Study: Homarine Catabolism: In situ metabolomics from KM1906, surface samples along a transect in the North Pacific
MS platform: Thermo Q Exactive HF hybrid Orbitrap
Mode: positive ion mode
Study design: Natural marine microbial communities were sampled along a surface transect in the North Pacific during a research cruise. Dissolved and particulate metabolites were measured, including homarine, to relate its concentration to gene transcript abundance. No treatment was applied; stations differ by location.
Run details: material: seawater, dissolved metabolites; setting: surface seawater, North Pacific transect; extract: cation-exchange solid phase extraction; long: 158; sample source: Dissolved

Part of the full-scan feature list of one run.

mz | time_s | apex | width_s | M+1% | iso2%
108.045 | 1232 | 2.1e4 | 22 | - | -
84.081 | 1232 | 2.1e4 | 8 | - | -
178.123 | 1232 | 1.9e4 | 19 | - | -
121.102 | 1232 | 1.8e4 | 24 | - | -
226.937 | 1232 | 1.7e4 | 43 | - | -
75.094 | 1232 | 1.6e4 | 5 | - | -
84.045 | 1232 | 1.5e4 | 49 | - | -
117.066 | 1232 | 1.5e4 | 21 | - | -
130.065 | 1232 | 1.4e4 | 14 | - | -
160.023 | 1233 | 5.9e4 | 68 | - | -
105.045 | 1233 | 3.8e4 | 40 | - | -
182.027 | 1233 | 2.0e4 | 11 | - | -
234.116 | 1233 | 1.7e4 | 42 | - | -
255.116 | 1233 | 1.6e4 | 11 | - | -
242.915 | 1233 | 1.5e4 | 14 | - | -
223.054 | 1233 | 1.5e4 | 7 | - | -
251.985 | 1233 | 1.4e4 | 5 | - | -
69.045 | 1234 | 4.8e4 | 20 | - | -
335.979 | 1234 | 1.9e4 | 62 | - | -
86.097 | 1234 | 1.9e4 | 19 | - | -
125.091 | 1234 | 1.8e4 | 25 | - | -
67.042 | 1235 | 1.7e4 | 6 | - | -
134.097 | 1235 | 1.6e4 | 10 | - | -
185.154 | 1235 | 1.6e4 | 6 | - | -
222.950 | 1235 | 1.6e4 | 19 | - | -
324.077 | 1236 | 4.3e4 | 22 | - | -
232.114 | 1236 | 2.6e4 | 18 | - | -
136.062 | 1236 | 2.4e4 | 77 | - | -
164.107 | 1236 | 1.5e4 | 22 | - | -
212.212 | 1236 | 1.5e4 | 10 | - | -
150.092 | 1236 | 1.5e4 | 19 | - | -
159.027 | 1236 | 1.4e4 | 17 | - | -
238.898 | 1236 | 1.4e4 | 24 | - | -
176.962 | 1237 | 2.0e4 | 62 | - | -
138.092 | 1237 | 1.7e4 | 14 | - | -
404.859 | 1237 | 1.6e4 | 17 | - | -
120.072 | 1237 | 1.6e4 | 14 | - | -
127.062 | 1237 | 1.6e4 | 16 | - | -
172.097 | 1237 | 1.4e4 | 18 | - | -
149.117 | 1238 | 2.1e4 | 44 | - | -
416.374 | 1238 | 1.7e4 | 72 | - | -
195.088 | 1238 | 1.6e4 | 24 | - | -
210.197 | 1238 | 1.4e4 | 10 | - | -
234.134 | 1239 | 2.3e4 | 131 | - | -
380.900 | 1239 | 2.2e4 | 27 | - | -
294.973 | 1239 | 2.1e4 | 34 | - | -
496.872 | 1239 | 2.1e4 | 18 | - | -
141.139 | 1239 | 1.6e4 | 87 | - | -
166.050 | 1239 | 1.5e4 | 6 | - | -
127.087 | 1239 | 1.5e4 | 31 | - | -
336.327 | 1239 | 1.5e4 | 7 | - | -
373.946 | 1240 | 1.8e4 | 61 | - | -
261.121 | 1240 | 1.7e4 | 48 | - | -
353.906 | 1240 | 1.6e4 | 21 | - | -
156.102 | 1240 | 1.6e4 | 36 | - | -
178.903 | 1240 | 1.6e4 | 38 | - | -
128.082 | 1241 | 1.8e4 | 19 | - | -
91.030 | 1241 | 1.4e4 | 9 | - | -
300.928 | 1242 | 1.9e4 | 22 | - | -
216.160 | 1242 | 1.8e4 | 34 | - | -
233.968 | 1242 | 1.7e4 | 5 | - | -
262.901 | 1242 | 1.5e4 | 10 | - | -
274.274 | 1242 | 1.5e4 | 15 | - | -
453.882 | 1242 | 1.4e4 | 6 | - | -
380.859 | 1242 | 2.0e4 | 46 | - | -
233.122 | 1242 | 1.7e4 | 25 | - | -
125.006 | 1242 | 1.5e4 | 10 | - | -
128.093 | 1242 | 1.4e4 | 23 | - | -
247.092 | 1243 | 1.6e4 | 7 | - | -
236.910 | 1243 | 1.5e4 | 9 | - | -
303.903 | 1244 | 1.5e4 | 11 | - | -
193.002 | 1245 | 2.2e4 | 103 | - | -
379.902 | 1245 | 1.8e4 | 7 | - | -
143.154 | 1245 | 1.7e4 | 63 | - | -
316.955 | 1246 | 1.7e4 | 18 | - | -
101.080 | 1246 | 1.7e4 | 20 | - | -
75.094 | 1246 | 1.4e4 | 12 | - | -
127.112 | 1247 | 1.9e4 | 49 | - | -
126.092 | 1247 | 1.6e4 | 7 | - | -
111.117 | 1247 | 1.6e4 | 24 | - | -
123.081 | 1247 | 1.6e4 | 39 | - | -
121.101 | 1247 | 1.5e4 | 12 | - | -
274.959 | 1247 | 1.4e4 | 10 | - | -
153.128 | 1247 | 1.4e4 | 22 | - | -
334.090 | 1248 | 2.4e4 | 62 | - | -
280.911 | 1248 | 1.7e4 | 7 | - | -
424.264 | 1248 | 1.5e4 | 10 | - | -
166.050 | 1248 | 1.4e4 | 7 | - | -
230.916 | 1249 | 2.8e4 | 104 | - | -
311.945 | 1249 | 1.7e4 | 62 | - | -
398.914 | 1249 | 1.5e4 | 18 | - | -
111.040 | 1249 | 1.4e4 | 9 | - | -
496.872 | 1250 | 1.8e4 | 10 | - | -
124.041 | 1251 | 2.5e4 | 13 | - | -
151.097 | 1251 | 1.9e4 | 19 | - | -
355.369 | 1251 | 1.7e4 | 20 | - | -
279.915 | 1251 | 1.5e4 | 19 | - | -
358.877 | 1252 | 2.0e4 | 10 | - | -
230.140 | 1252 | 1.9e4 | 15 | - | -
249.185 | 1252 | 1.5e4 | 10 | - | -
185.154 | 1253 | 1.9e4 | 15 | - | -
232.114 | 1253 | 1.9e4 | 8 | - | -
130.933 | 1253 | 1.6e4 | 19 | - | -
453.881 | 1253 | 1.5e4 | 20 | - | -
475.894 | 1254 | 1.7e4 | 26 | - | -
335.945 | 1255 | 1.5e4 | 13 | - | -
246.923 | 1255 | 1.4e4 | 55 | - | -
141.051 | 1255 | 5.6e4 | 190 | - | -
218.985 | 1255 | 2.2e4 | 140 | - | -
322.867 | 1255 | 1.9e4 | 40 | - | -
323.910 | 1255 | 1.4e4 | 12 | - | -
81.071 | 1256 | 1.5e4 | 35 | - | -
103.051 | 1256 | 1.4e4 | 11 | - | -
172.133 | 1257 | 1.5e4 | 7 | - | -
207.018 | 1258 | 1.6e4 | 17 | - | -
251.985 | 1258 | 1.5e4 | 15 | - | -
398.914 | 1259 | 1.4e4 | 6 | - | -
256.984 | 1259 | 1.4e4 | 14 | - | -
182.027 | 1260 | 1.6e4 | 25 | - | -
336.326 | 1260 | 1.4e4 | 12 | - | -
303.904 | 1261 | 1.5e4 | 8 | - | -
77.039 | 1262 | 5.5e4 | 6 | - | -
124.041 | 1262 | 1.9e4 | 6 | - | -
129.091 | 1262 | 1.6e4 | 42 | - | -
404.859 | 1264 | 1.5e4 | 10 | - | -
176.962 | 1266 | 1.7e4 | 22 | - | -
60.058 | 1266 | 1.4e4 | 11 | - | -
195.088 | 1267 | 1.7e4 | 52 | - | -
234.116 | 1267 | 1.7e4 | 22 | - | -
124.040 | 1268 | 2.0e4 | 20 | - | -
506.853 | 1268 | 1.7e4 | 46 | - | -
156.138 | 1268 | 1.6e4 | 44 | - | -
414.837 | 1269 | 2.5e4 | 14 | - | -
259.916 | 1269 | 2.0e4 | 33 | - | -
222.966 | 1269 | 1.6e4 | 27 | - | -
181.939 | 1270 | 2.9e4 | 20 | - | -
77.039 | 1271 | 4.6e4 | 11 | - | -
61.049 | 1271 | 1.6e4 | 40 | - | -
313.997 | 1271 | 1.6e4 | 6 | - | -
274.274 | 1271 | 1.5e4 | 32 | - | -
552.872 | 1271 | 1.5e4 | 6 | - | -
111.117 | 1272 | 1.6e4 | 20 | - | -
358.877 | 1272 | 1.4e4 | 8 | - | -
137.057 | 1273 | 2.2e4 | 12 | - | -
113.046 | 1273 | 1.9e4 | 18 | - | -
120.081 | 1273 | 1.6e4 | 8 | - | -
300.977 | 1273 | 1.5e4 | 8 | - | -
336.860 | 1274 | 2.2e4 | 29 | - | -
172.097 | 1274 | 1.5e4 | 10 | - | -
146.926 | 1275 | 1.6e4 | 21 | - | -
229.199 | 1275 | 1.5e4 | 11 | - | -
232.114 | 1276 | 2.0e4 | 32 | - | -
233.123 | 1276 | 1.8e4 | 14 | - | -
156.077 | 1276 | 1.7e4 | 53 | - | -
128.093 | 1276 | 1.5e4 | 27 | - | -
144.081 | 1276 | 1.5e4 | 10 | - | -
217.180 | 1276 | 1.4e4 | 8 | - | -
183.138 | 1276 | 1.4e4 | 11 | - | -
108.045 | 1277 | 1.8e4 | 31 | - | -
256.984 | 1277 | 1.8e4 | 7 | - | -
179.011 | 1277 | 1.7e4 | 34 | - | -
125.108 | 1277 | 1.6e4 | 36 | - | -
128.082 | 1277 | 1.6e4 | 9 | - | -
108.056 | 1277 | 1.4e4 | 13 | - | -
237.076 | 1277 | 1.4e4 | 28 | - | -
159.023 | 1278 | 2.0e4 | 16 | - | -
127.087 | 1278 | 1.9e4 | 17 | - | -
86.097 | 1278 | 1.8e4 | 15 | - | -
209.154 | 1278 | 1.7e4 | 37 | - | -
171.960 | 1278 | 1.6e4 | 32 | - | -
117.066 | 1278 | 1.5e4 | 6 | - | -
309.041 | 1279 | 2.1e4 | 42 | - | -
316.189 | 1279 | 2.0e4 | 102 | - | -
170.118 | 1279 | 1.7e4 | 36 | - | -
336.326 | 1279 | 1.6e4 | 6 | - | -
109.077 | 1280 | 1.8e4 | 106 | - | -
214.906 | 1280 | 1.6e4 | 26 | - | -
213.078 | 1281 | 2.0e4 | 58 | - | -
151.097 | 1282 | 1.6e4 | 16 | - | -
182.027 | 1282 | 1.5e4 | 11 | - | -
150.092 | 1282 | 1.4e4 | 20 | - | -
124.041 | 1283 | 2.1e4 | 46 | - | -
256.984 | 1283 | 1.6e4 | 9 | - | -
133.101 | 1283 | 1.4e4 | 36 | - | -
249.185 | 1284 | 1.8e4 | 47 | - | -
140.107 | 1284 | 1.6e4 | 19 | - | -
104.108 | 1284 | 1.6e4 | 12 | - | -
313.996 | 1284 | 1.5e4 | 12 | - | -
356.280 | 1284 | 1.5e4 | 14 | - | -
153.128 | 1284 | 1.5e4 | 10 | - | -
266.915 | 1284 | 1.5e4 | 5 | - | -
198.950 | 1284 | 1.4e4 | 6 | - | -
424.264 | 1284 | 1.4e4 | 8 | - | -
136.076 | 1285 | 1.9e4 | 14 | - | -
105.070 | 1285 | 1.9e4 | 11 | - | -
390.965 | 1285 | 1.8e4 | 14 | - | -
166.065 | 1285 | 1.5e4 | 53 | - | -
119.063 | 1285 | 1.4e4 | 14 | - | -
180.102 | 1285 | 1.4e4 | 20 | - | -
380.859 | 1286 | 2.1e4 | 36 | - | -
157.123 | 1286 | 1.9e4 | 51 | - | -
125.091 | 1286 | 1.6e4 | 28 | - | -
167.154 | 1286 | 1.6e4 | 94 | - | -
320.884 | 1286 | 1.6e4 | 10 | - | -
173.081 | 1286 | 1.6e4 | 136 | - | -
239.932 | 1287 | 1.9e4 | 58 | - | -
358.878 | 1288 | 1.4e4 | 16 | - | -
111.117 | 1290 | 1.7e4 | 20 | - | -
138.092 | 1291 | 1.5e4 | 30 | - | -
496.872 | 1292 | 1.6e4 | 33 | - | -
473.898 | 1292 | 1.5e4 | 16 | - | -
84.058 | 1293 | 1.6e4 | 27 | - | -
77.039 | 1294 | 5.1e4 | 21 | - | -
240.143 | 1294 | 1.4e4 | 9 | - | -
182.027 | 1294 | 1.4e4 | 15 | - | -
280.911 | 1296 | 1.9e4 | 44 | - | -
185.154 | 1296 | 1.9e4 | 41 | - | -
111.040 | 1296 | 1.5e4 | 6 | - | -
356.280 | 1298 | 1.4e4 | 8 | - | -
176.962 | 1299 | 1.7e4 | 17 | - | -
195.138 | 1300 | 1.6e4 | 10 | - | -
456.883 | 1300 | 1.4e4 | 15 | - | -
135.067 | 1301 | 1.4e4 | 11 | - | -
343.896 | 1302 | 1.6e4 | 24 | - | -
340.268 | 1303 | 1.4e4 | 15 | - | -
447.348 | 1304 | 1.8e4 | 21 | - | -
237.076 | 1304 | 1.6e4 | 21 | - | -
334.090 | 1305 | 1.7e4 | 8 | - | -
105.070 | 1305 | 1.6e4 | 14 | - | -
75.094 | 1305 | 1.4e4 | 20 | - | -
265.177 | 1306 | 1.6e4 | 22 | - | -
198.944 | 1307 | 1.4e4 | 12 | - | -
246.923 | 1308 | 1.9e4 | 9 | - | -
336.326 | 1308 | 1.7e4 | 29 | - | -
172.097 | 1308 | 1.6e4 | 26 | - | -
238.898 | 1308 | 1.4e4 | 15 | - | -
264.890 | 1308 | 1.4e4 | 25 | - | -
227.269 | 1309 | 1.8e4 | 18 | - | -
290.885 | 1310 | 1.7e4 | 10 | - | -
183.138 | 1310 | 1.6e4 | 10 | - | -
71.050 | 1310 | 1.6e4 | 16 | - | -
464.883 | 1311 | 2.1e4 | 28 | - | -
119.062 | 1311 | 1.5e4 | 10 | - | -
232.114 | 1312 | 1.7e4 | 7 | - | -
156.991 | 1312 | 1.5e4 | 14 | - | -
135.067 | 1315 | 1.4e4 | 7 | - | -
211.062 | 1316 | 1.9e4 | 46 | - | -
156.077 | 1316 | 1.5e4 | 7 | - | -
